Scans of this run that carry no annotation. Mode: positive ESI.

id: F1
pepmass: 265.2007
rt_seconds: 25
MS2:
[146.9172, 100]
[149.0243, 100]
[247.1957, 67]
[247.2379, 100]
[265.1989, 100]

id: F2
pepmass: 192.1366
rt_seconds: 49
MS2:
[58.0684, 5]
[62.9874, 5]
[79.0588, 5]
[132.0999, 5]
[133.0679, 5]
[134.8537, 5]
[146.9205, 5]
[150.0851, 5]
[150.0972, 5]
[160.0455, 5]
[174.0506, 5]
[192.1345, 100]
[192.1384, 58]

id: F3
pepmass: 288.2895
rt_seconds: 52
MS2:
[271.2360, 10]
[271.2523, 31]
[271.2569, 53]
[271.2639, 58]
[271.2709, 21]
[288.2917, 100]

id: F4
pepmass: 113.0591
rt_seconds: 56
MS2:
[55.0310, 10]
[55.0540, 10]
[56.0502, 10]
[68.0214, 10]
[69.0484, 10]
[70.0700, 10]
[71.0813, 10]
[72.0447, 10]
[84.0821, 10]
[85.0905, 10]
[89.0680, 10]
[113.0583, 40]
[113.0613, 100]

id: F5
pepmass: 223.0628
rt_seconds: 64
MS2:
[59.0544, 3]
[149.0207, 10]
[162.9326, 7]
[207.0303, 100]
[207.0344, 55]
[207.0405, 31]
[223.0621, 79]

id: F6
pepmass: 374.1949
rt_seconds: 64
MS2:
[91.0551, 3]
[131.0821, 6]
[131.0853, 10]
[195.0597, 10]
[195.0656, 10]
[213.0709, 10]
[343.1358, 10]
[343.1436, 20]
[343.1515, 30]
[357.2994, 7]
[374.1917, 100]
[374.1971, 70]

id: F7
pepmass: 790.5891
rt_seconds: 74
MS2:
[338.0233, 5]
[728.8285, 11]
[747.0168, 11]
[769.8214, 5]
[773.5500, 5]
[781.3147, 5]
[783.5358, 5]
[786.3780, 5]
[788.1818, 5]
[790.5834, 95]
[790.5953, 100]

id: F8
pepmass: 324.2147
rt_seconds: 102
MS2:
[85.0712, 4]
[149.0281, 8]
[205.0839, 13]
[279.1539, 21]
[279.1609, 21]
[324.2157, 100]

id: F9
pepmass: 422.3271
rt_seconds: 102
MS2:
[84.0823, 4]
[95.0911, 4]
[266.2058, 4]
[269.2204, 4]
[275.1316, 4]
[298.0020, 4]
[300.0127, 4]
[301.9933, 4]
[335.2419, 4]
[339.1414, 4]
[422.3241, 100]
[422.3299, 58]

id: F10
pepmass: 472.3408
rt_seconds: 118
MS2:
[209.1461, 5]
[227.1770, 5]
[279.2336, 5]
[305.9564, 5]
[318.1784, 5]
[325.2079, 5]
[353.2838, 5]
[385.2598, 5]
[389.1800, 5]
[391.3599, 5]
[472.3367, 65]
[472.3398, 50]
[472.3429, 65]
[472.3459, 100]

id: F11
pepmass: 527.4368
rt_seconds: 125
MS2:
[59.0609, 18]
[385.2794, 18]
[386.2674, 28]
[386.2729, 46]
[527.4302, 91]
[527.4399, 100]

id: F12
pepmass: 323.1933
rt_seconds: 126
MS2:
[59.0609, 5]
[102.1260, 5]
[196.1370, 5]
[217.0141, 5]
[234.8932, 5]
[240.1365, 5]
[240.9626, 5]
[260.1274, 5]
[262.9722, 5]
[263.0249, 5]
[265.0751, 5]
[268.9792, 5]
[323.1935, 100]

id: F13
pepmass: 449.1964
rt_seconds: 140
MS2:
[59.0588, 11]
[59.0653, 22]
[449.1928, 45]
[449.2018, 100]

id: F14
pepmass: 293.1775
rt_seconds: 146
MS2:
[59.0622, 5]
[293.1752, 100]

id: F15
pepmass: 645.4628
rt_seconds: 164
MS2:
[89.1228, 5]
[636.9584, 10]
[637.4577, 10]
[645.4590, 100]
[645.4662, 90]

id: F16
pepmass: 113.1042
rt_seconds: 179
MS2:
[56.0524, 3]
[59.0664, 3]
[69.0355, 6]
[71.0528, 3]
[71.0635, 3]
[84.0835, 3]
[113.1049, 100]

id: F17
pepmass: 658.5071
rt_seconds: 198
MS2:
[425.2786, 4]
[459.2766, 4]
[480.3449, 9]
[554.8588, 4]
[576.6413, 4]
[578.1758, 4]
[596.8223, 4]
[596.8706, 4]
[596.9362, 4]
[598.1450, 4]
[598.1830, 4]
[658.4976, 100]
[658.5048, 59]
[658.5157, 69]

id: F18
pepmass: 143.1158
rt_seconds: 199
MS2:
[82.9986, 9]
[84.0795, 19]
[84.0847, 19]
[101.0082, 9]
[101.0110, 19]
[101.1019, 9]
[101.1062, 24]
[102.0960, 9]
[143.1162, 100]
[143.1196, 95]

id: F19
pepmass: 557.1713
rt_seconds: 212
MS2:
[372.1038, 64]
[374.0961, 100]
[522.1373, 64]
[548.8770, 64]
[548.8936, 100]
[548.9035, 100]
[557.1635, 100]

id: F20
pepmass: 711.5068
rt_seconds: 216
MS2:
[233.0923, 5]
[264.8629, 5]
[624.4366, 5]
[629.8182, 5]
[640.6794, 5]
[649.2947, 5]
[649.9681, 5]
[651.7740, 5]
[653.2827, 5]
[667.3147, 11]
[711.5071, 100]

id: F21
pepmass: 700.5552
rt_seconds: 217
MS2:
[385.1534, 5]
[683.5284, 10]
[684.4078, 10]
[700.5474, 75]
[700.5623, 100]

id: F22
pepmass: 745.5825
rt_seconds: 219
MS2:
[87.0433, 5]
[133.0792, 5]
[683.7521, 5]
[745.5764, 100]
[745.5879, 77]

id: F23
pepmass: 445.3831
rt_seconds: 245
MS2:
[59.0630, 16]
[341.0217, 5]
[429.0861, 5]
[445.3817, 100]

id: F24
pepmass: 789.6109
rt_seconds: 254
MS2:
[197.1195, 3]
[772.5671, 6]
[787.1460, 6]
[789.6096, 100]
[789.6215, 78]

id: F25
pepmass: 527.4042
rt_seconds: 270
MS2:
[518.8743, 14]
[518.8807, 22]
[518.8904, 36]
[518.9001, 18]
[518.9097, 18]
[519.3990, 18]
[527.4024, 100]
[527.4089, 95]

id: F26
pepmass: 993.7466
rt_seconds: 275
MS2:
[131.0708, 2]
[221.1313, 2]
[858.9001, 2]
[993.7376, 61]
[993.7554, 100]

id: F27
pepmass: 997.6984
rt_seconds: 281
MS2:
[450.3783, 5]
[650.7935, 5]
[997.6887, 100]
[997.7021, 84]

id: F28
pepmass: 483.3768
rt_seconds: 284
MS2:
[265.1596, 6]
[340.2081, 6]
[466.3582, 6]
[466.3856, 6]
[474.8605, 31]
[474.8667, 19]
[474.8728, 22]
[474.8852, 16]
[475.3564, 9]
[483.3745, 100]
[483.3838, 38]

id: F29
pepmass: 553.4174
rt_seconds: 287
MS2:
[59.0608, 10]
[512.2861, 10]
[553.4151, 100]
[553.4218, 65]

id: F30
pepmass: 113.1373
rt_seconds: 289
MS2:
[57.0725, 32]
[69.0308, 32]
[69.0402, 100]
[70.0653, 32]
[95.0538, 32]
[113.1335, 32]

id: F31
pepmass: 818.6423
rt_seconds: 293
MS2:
[177.1058, 5]
[712.9852, 5]
[713.0984, 5]
[714.8426, 5]
[732.9063, 5]
[756.7043, 5]
[756.8209, 5]
[756.9142, 5]
[818.6308, 100]
[818.6429, 62]
[818.6510, 72]

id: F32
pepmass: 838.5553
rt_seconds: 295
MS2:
[184.0681, 3]
[820.5281, 10]
[820.5403, 14]
[838.5511, 100]
[838.5634, 59]

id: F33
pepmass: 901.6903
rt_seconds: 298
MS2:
[117.1066, 5]
[817.2855, 5]
[819.9656, 5]
[841.4092, 5]
[841.8601, 5]
[842.1635, 5]
[857.9819, 5]
[870.5175, 5]
[870.6550, 5]
[901.6812, 43]
[901.6897, 100]
[901.7024, 74]

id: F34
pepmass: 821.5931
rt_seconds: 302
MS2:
[372.0249, 3]
[733.9855, 3]
[747.0308, 3]
[759.8598, 3]
[759.9377, 3]
[760.8338, 3]
[762.7875, 3]
[769.7689, 3]
[819.0190, 7]
[821.5846, 100]
[821.6048, 35]

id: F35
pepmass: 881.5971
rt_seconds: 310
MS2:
[429.2395, 5]
[673.9134, 5]
[702.6127, 5]
[717.7487, 5]
[772.4898, 5]
[775.9769, 5]
[776.3115, 5]
[776.8510, 5]
[777.8318, 5]
[790.2859, 5]
[809.5143, 5]
[819.4822, 5]
[881.5974, 100]
[881.6099, 89]

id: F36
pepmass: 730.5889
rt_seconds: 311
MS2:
[460.2981, 5]
[537.4818, 5]
[625.0315, 5]
[638.0552, 5]
[730.5807, 100]
[730.5960, 90]

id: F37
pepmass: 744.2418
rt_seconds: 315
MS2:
[742.2568, 7]
[744.2443, 100]

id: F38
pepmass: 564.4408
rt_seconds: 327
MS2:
[173.0845, 4]
[178.1227, 4]
[564.4374, 54]
[564.4441, 100]

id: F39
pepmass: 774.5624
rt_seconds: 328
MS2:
[756.5370, 38]
[756.5448, 53]
[756.5603, 53]
[756.5681, 38]
[774.5623, 100]

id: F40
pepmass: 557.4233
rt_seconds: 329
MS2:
[107.9804, 3]
[117.0914, 3]
[436.7772, 7]
[557.4178, 50]
[557.4246, 100]

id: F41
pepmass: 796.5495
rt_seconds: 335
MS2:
[236.0375, 5]
[778.5162, 15]
[778.5241, 25]
[778.5359, 29]
[778.5478, 25]
[778.5596, 15]
[796.5447, 100]
[796.5527, 85]
[796.5607, 65]

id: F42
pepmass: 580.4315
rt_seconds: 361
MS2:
[104.1002, 5]
[545.4838, 10]
[563.4855, 10]
[580.4240, 75]
[580.4308, 100]
[580.4376, 89]

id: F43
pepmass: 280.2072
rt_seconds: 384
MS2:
[149.0222, 100]
[149.0308, 19]
[150.0260, 73]
[205.0850, 15]
[206.0797, 11]
[206.0898, 53]
[206.0939, 35]
[206.0979, 20]

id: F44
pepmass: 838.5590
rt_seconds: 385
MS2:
[125.0055, 9]
[184.0736, 18]
[820.5428, 27]
[820.5591, 27]
[835.9536, 18]
[838.5577, 100]
[838.5700, 91]

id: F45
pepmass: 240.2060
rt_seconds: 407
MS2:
[85.0397, 61]
[127.0821, 61]
[127.0885, 100]
[180.9722, 39]
[180.9817, 61]
[198.0888, 39]
[198.9369, 20]
[199.1163, 20]
[205.1625, 20]
[211.1596, 20]
[222.1055, 20]
[222.1202, 20]
[222.1876, 20]

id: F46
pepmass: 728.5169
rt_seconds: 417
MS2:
[184.0758, 7]
[728.5076, 56]
[728.5152, 100]

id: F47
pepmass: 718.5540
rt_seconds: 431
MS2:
[146.9754, 4]
[184.0663, 8]
[718.5473, 91]
[718.5549, 74]
[718.5624, 100]

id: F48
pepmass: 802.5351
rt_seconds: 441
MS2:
[802.4702, 16]
[802.4902, 26]
[802.5022, 100]
[802.5142, 68]
[802.5262, 80]
[802.5422, 74]
[802.5622, 31]
[802.6223, 10]
[802.6423, 10]
[802.6623, 10]
[802.7224, 10]
[802.8904, 5]
[802.9545, 5]
[803.0346, 5]

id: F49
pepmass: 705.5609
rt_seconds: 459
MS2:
[184.0723, 19]
[643.6592, 6]
[643.8384, 6]
[647.1805, 6]
[654.3458, 6]
[664.4245, 6]
[674.3454, 6]
[705.5547, 75]
[705.5623, 75]
[705.5698, 100]

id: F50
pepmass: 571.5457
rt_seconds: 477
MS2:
[562.9024, 13]
[563.4153, 8]
[571.5436, 100]

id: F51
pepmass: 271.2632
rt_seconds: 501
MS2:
[57.0726, 4]
[57.0790, 4]
[146.9961, 4]
[155.1769, 4]
[157.1243, 4]
[159.1408, 9]
[167.1420, 4]
[169.0985, 4]
[170.0866, 4]
[187.0785, 4]
[187.1481, 9]
[271.2593, 100]

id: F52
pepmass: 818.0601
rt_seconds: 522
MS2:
[806.5483, 74]
[806.5643, 61]
[807.5437, 42]
[807.5638, 77]
[807.5718, 63]
[807.5839, 54]
[807.5959, 39]
[818.0529, 100]
[818.0650, 100]

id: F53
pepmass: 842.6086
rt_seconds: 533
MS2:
[784.5561, 35]
[784.5759, 39]
[784.5877, 31]
[806.5454, 51]
[806.5615, 71]
[806.5695, 63]
[806.5895, 20]
[842.6033, 88]
[842.6197, 100]

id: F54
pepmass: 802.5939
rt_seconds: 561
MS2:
[780.5629, 11]
[802.5847, 100]
[802.5927, 63]
[802.6006, 62]

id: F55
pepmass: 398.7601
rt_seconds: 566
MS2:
[295.1961, 7]
[319.1924, 100]
[319.2000, 50]
[398.7568, 71]
[398.7624, 89]

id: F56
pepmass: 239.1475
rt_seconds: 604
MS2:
[89.0592, 9]
[89.0618, 9]
[133.0848, 11]
[133.0897, 13]
[138.0627, 4]
[155.0418, 4]
[177.1084, 4]
[180.9764, 7]
[183.1172, 4]
[195.1255, 4]
[197.0863, 4]
[197.0922, 7]
[239.1459, 64]
[239.1503, 100]

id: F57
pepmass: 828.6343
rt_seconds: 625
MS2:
[769.5910, 15]
[770.5673, 30]
[770.5751, 38]
[770.5908, 89]
[770.6025, 84]
[770.6143, 64]
[810.6044, 19]
[828.6324, 70]
[828.6406, 100]

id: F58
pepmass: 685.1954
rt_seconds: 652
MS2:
[429.0892, 7]
[430.0820, 7]
[668.5451, 7]
[685.1965, 100]

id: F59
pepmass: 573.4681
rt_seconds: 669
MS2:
[59.0602, 15]
[59.0678, 23]
[59.0732, 7]
[463.3725, 7]
[515.4464, 7]
[555.4368, 7]
[565.3872, 7]
[571.6194, 7]
[573.4653, 100]
[573.4721, 85]

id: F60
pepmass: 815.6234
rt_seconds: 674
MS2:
[757.5848, 17]
[757.5926, 20]
[757.6042, 48]
[757.6198, 56]
[757.6276, 53]
[757.6393, 25]
[757.6470, 14]
[809.5862, 14]
[815.6155, 100]
[815.6276, 74]

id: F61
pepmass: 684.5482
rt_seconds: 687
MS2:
[339.2911, 9]
[684.5444, 86]
[684.5518, 100]

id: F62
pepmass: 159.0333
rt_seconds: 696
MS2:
[54.9894, 4]
[98.9727, 38]
[98.9755, 100]
[98.9783, 83]
[159.0305, 17]
[159.0340, 21]

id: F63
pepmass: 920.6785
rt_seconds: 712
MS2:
[862.6043, 28]
[920.6656, 73]
[920.6743, 100]
[920.6828, 82]

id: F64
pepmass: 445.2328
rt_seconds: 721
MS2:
[59.0588, 5]
[59.0632, 25]
[341.0186, 15]
[429.0677, 15]
[429.0941, 15]
[445.2318, 100]
[445.2377, 60]

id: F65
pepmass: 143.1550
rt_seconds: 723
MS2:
[59.0610, 13]
[59.0664, 7]
[82.9974, 7]
[84.0770, 7]
[84.0809, 13]
[84.0835, 13]
[101.0096, 13]
[101.1076, 17]
[101.1204, 7]
[101.9518, 7]
[102.0903, 7]
[143.1517, 100]

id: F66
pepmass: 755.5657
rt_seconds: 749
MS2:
[124.1114, 5]
[614.5371, 5]
[614.5861, 5]
[630.5095, 5]
[631.8903, 5]
[638.2102, 5]
[649.8705, 5]
[655.1072, 5]
[755.5617, 85]
[755.5695, 100]

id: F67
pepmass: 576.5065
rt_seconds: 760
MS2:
[59.0654, 5]
[59.0730, 5]
[60.0708, 5]
[263.1914, 5]
[264.2698, 5]
[297.2648, 5]
[313.2697, 5]
[403.9810, 5]
[426.9371, 5]
[427.1561, 5]
[435.3243, 5]
[470.3968, 5]
[576.5005, 76]
[576.5073, 100]

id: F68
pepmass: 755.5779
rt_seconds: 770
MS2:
[59.0631, 4]
[171.1159, 4]
[614.5295, 4]
[614.5470, 9]
[755.5765, 100]
[755.5842, 86]

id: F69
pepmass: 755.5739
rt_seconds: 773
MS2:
[155.8604, 4]
[614.5542, 8]
[614.5682, 13]
[755.5688, 97]
[755.5766, 100]

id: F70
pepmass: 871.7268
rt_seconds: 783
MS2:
[812.6607, 25]
[813.6357, 39]
[813.6438, 65]
[813.6639, 96]
[813.6801, 100]
[813.6881, 59]
[871.7158, 81]
[871.7242, 97]
[871.7367, 75]

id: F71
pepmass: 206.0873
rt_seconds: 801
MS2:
[59.9920, 5]
[146.9122, 14]
[149.0175, 29]
[149.0227, 38]
[149.0296, 19]
[150.0213, 43]
[150.0265, 100]
[150.0300, 67]
[206.0884, 24]

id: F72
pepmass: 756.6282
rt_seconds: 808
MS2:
[576.5627, 16]
[594.5906, 10]
[738.5784, 10]
[738.5976, 31]
[738.6053, 16]
[738.6168, 41]
[738.6321, 16]
[756.6190, 62]
[756.6306, 100]

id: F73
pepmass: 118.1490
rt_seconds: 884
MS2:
[72.0794, 15]
[72.0866, 15]
[76.0811, 15]
[86.0969, 100]
[86.1008, 75]
[100.1112, 15]
[101.1188, 20]
[101.1245, 20]
[118.1483, 77]
[118.1529, 83]

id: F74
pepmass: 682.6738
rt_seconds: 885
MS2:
[367.3306, 49]
[367.3360, 98]
[369.3453, 80]
[369.3507, 80]
[369.3589, 61]
[369.3643, 74]
[647.5674, 67]
[647.5782, 80]
[682.6689, 100]
[682.6837, 99]

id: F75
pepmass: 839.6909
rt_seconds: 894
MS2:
[59.0653, 6]
[672.6163, 10]
[839.6870, 100]
[839.7034, 100]

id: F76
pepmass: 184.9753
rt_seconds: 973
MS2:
[84.0820, 80]
[84.0846, 61]
[126.0898, 39]
[166.9662, 39]
[167.9571, 39]
[184.9775, 100]

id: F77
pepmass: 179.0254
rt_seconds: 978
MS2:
[120.9696, 37]
[120.9789, 37]
[137.9975, 94]
[138.0042, 44]
[148.9830, 19]
[161.9981, 25]
[162.0017, 37]
[179.0254, 100]
[179.0291, 94]

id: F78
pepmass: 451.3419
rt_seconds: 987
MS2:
[59.0609, 11]
[59.0685, 28]
[451.3381, 61]
[451.3471, 100]

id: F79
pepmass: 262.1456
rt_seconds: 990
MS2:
[58.0768, 100]
[88.1143, 100]
[118.9668, 100]
[120.9848, 100]
[140.0763, 100]
[157.1309, 100]
[158.0479, 100]
[158.0621, 100]
[160.9869, 100]
[177.0267, 100]
[179.0364, 100]
[179.0704, 100]
[185.1140, 100]
[201.9669, 100]

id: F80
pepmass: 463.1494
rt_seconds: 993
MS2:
[430.0845, 27]
[446.1004, 27]
[446.1154, 93]
[446.1273, 67]
[463.1446, 93]
[463.1507, 100]

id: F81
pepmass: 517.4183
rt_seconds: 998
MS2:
[459.2816, 100]
[459.2968, 71]
[459.3058, 100]
[517.4146, 100]

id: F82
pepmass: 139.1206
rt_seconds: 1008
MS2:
[55.0604, 5]
[56.0503, 5]
[70.0701, 5]
[75.0361, 5]
[77.0405, 5]
[80.9558, 5]
[83.0541, 5]
[96.9976, 5]
[97.0700, 5]
[97.0797, 21]
[98.0986, 5]
[98.9865, 5]
[109.0724, 5]
[139.1218, 100]

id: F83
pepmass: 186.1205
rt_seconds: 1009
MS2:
[125.9519, 63]
[127.0835, 63]
[143.9608, 88]
[143.9659, 76]
[157.9752, 37]
[167.9591, 63]
[167.9646, 100]
[186.1209, 76]

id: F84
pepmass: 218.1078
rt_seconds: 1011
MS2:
[98.9735, 19]
[98.9763, 24]
[158.0104, 100]
[158.0140, 76]
[159.0119, 9]
[218.1094, 48]

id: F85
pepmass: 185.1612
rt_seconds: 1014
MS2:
[84.0831, 30]
[84.0935, 20]
[142.9384, 30]
[142.9772, 20]
[167.9716, 40]
[168.1364, 20]
[185.1618, 100]

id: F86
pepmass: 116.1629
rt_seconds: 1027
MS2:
[72.0816, 5]
[74.0988, 100]

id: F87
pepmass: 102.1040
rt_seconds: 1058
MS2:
[58.0662, 16]
[58.0705, 14]
[60.0466, 72]
[60.0838, 100]
[74.0966, 35]
[74.1014, 34]

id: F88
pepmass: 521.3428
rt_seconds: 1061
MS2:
[148.0563, 8]
[463.2573, 8]
[463.2786, 35]
[463.2847, 61]
[463.2968, 86]
[463.3059, 100]
[463.3181, 35]
[521.3370, 22]
[521.3434, 22]

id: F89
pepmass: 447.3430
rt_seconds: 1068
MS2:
[149.0238, 44]
[431.0841, 27]
[447.3425, 100]

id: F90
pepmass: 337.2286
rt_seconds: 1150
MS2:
[59.0610, 70]
[59.0653, 100]
[337.2260, 80]

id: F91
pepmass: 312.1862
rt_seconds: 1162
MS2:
[167.1470, 33]
[245.2200, 51]
[263.2257, 51]
[263.2326, 100]
[263.2372, 51]
[295.2463, 33]
[295.2585, 67]
[295.2657, 84]
[299.3610, 16]
[312.1828, 67]

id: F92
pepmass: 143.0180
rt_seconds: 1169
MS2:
[82.9998, 58]
[84.0794, 44]
[101.0052, 28]
[101.0094, 72]
[101.1089, 100]
[101.1131, 86]
[102.0887, 44]

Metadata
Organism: Homo sapiens
Preparation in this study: Plasma lipid extraction; UPLC (ACQUITY H-Class) coupled to TripleTOF 5600 mass spectrometer.
Clinical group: cervical cancer
Material: plasma
Data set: Comparable plasma lipid changes in patients with high-grade cervical intraepithelial neoplasia and patients with cervical cancer
Repository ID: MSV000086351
